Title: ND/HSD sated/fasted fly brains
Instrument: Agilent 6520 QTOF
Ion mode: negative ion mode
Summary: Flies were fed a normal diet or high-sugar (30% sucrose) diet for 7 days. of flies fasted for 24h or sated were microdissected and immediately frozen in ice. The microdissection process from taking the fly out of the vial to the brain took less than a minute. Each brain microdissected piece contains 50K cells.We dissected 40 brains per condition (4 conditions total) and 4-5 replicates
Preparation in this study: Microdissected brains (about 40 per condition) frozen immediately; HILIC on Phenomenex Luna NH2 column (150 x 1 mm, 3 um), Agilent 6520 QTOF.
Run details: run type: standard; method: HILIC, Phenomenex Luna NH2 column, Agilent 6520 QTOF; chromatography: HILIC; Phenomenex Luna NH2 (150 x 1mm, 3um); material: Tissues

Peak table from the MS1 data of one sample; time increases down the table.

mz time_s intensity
166.140 1191 6.2e2
210.912 1193 1.3e3
120.039 1194 7.1e2
212.909 1194 5.9e2
122.134 1194 5.8e2
188.003 1195 6.5e2
1030.015 1196 7.1e2
1086.022 1196 5.6e2
784.143 1199 9.9e2
255.233 1199 9.8e2
283.261 1199 5.4e2
141.017 1200 9.9e2
329.030 1202 1.1e3
358.878 1202 6.4e2
364.982 1202 5.9e2
257.925 1203 1.1e3
176.982 1203 7.3e2
171.139 1203 7.0e2
212.912 1203 5.9e2
283.265 1203 5.5e2
361.069 1206 6.6e2
176.047 1206 6.3e2
260.918 1206 6.2e2
388.031 1206 5.4e2
259.017 1208 6.1e2
248.973 1209 1.2e3
439.875 1209 7.5e2
354.855 1209 5.7e2
285.100 1209 5.2e2
254.953 1210 5.1e2
252.924 1211 8.6e2
138.938 1211 8.6e2
390.864 1211 7.0e2
318.885 1211 6.0e2
416.270 1211 5.5e2
374.852 1211 5.5e2
533.806 1212 7.0e2
137.935 1213 7.8e2
254.908 1213 7.3e2
416.963 1213 6.7e2
430.832 1213 6.2e2
416.864 1213 5.9e2
286.914 1215 1.0e3
517.850 1215 5.3e2
330.901 1216 9.6e2
134.971 1217 7.4e2
214.916 1218 8.3e2
380.905 1218 7.3e2
372.858 1218 6.9e2
518.852 1219 1.1e3
259.921 1219 1.0e3
198.954 1219 6.9e2
253.020 1219 6.5e2
143.109 1219 6.2e2
506.812 1220 7.1e2
416.959 1221 6.9e2
174.060 1221 5.2e2
354.851 1221 5.1e2
430.838 1222 1.1e3
181.013 1222 7.5e2
455.832 1222 5.2e2
584.788 1222 5.2e2
579.813 1223 5.8e2
429.839 1224 6.3e2
176.923 1225 1.2e3
137.025 1225 6.8e2
430.834 1226 1.3e3
150.936 1227 1.2e3
314.890 1227 5.2e2
432.828 1228 6.7e2
380.900 1229 9.1e2
134.974 1229 6.5e2
1030.013 1230 1.2e3
807.990 1230 8.6e2
198.954 1230 7.7e2
638.785 1230 6.7e2
78.044 1230 5.4e2
354.855 1231 6.9e2
415.877 1231 6.5e2
580.813 1231 6.1e2
168.963 1232 5.5e2
311.903 1233 5.6e2
138.939 1234 1.1e3
656.789 1234 5.1e2
353.858 1235 7.0e2
422.010 1236 9.2e2
613.991 1236 8.1e2
155.061 1236 7.2e2
413.878 1236 6.0e2
466.025 1236 5.6e2
374.853 1236 5.2e2
691.973 1237 1.1e3
254.959 1237 7.1e2
141.016 1237 6.6e2
364.980 1237 5.5e2
291.084 1238 8.2e2
458.832 1238 7.5e2
751.936 1238 5.7e2
259.920 1239 9.5e2
260.919 1239 9.0e2
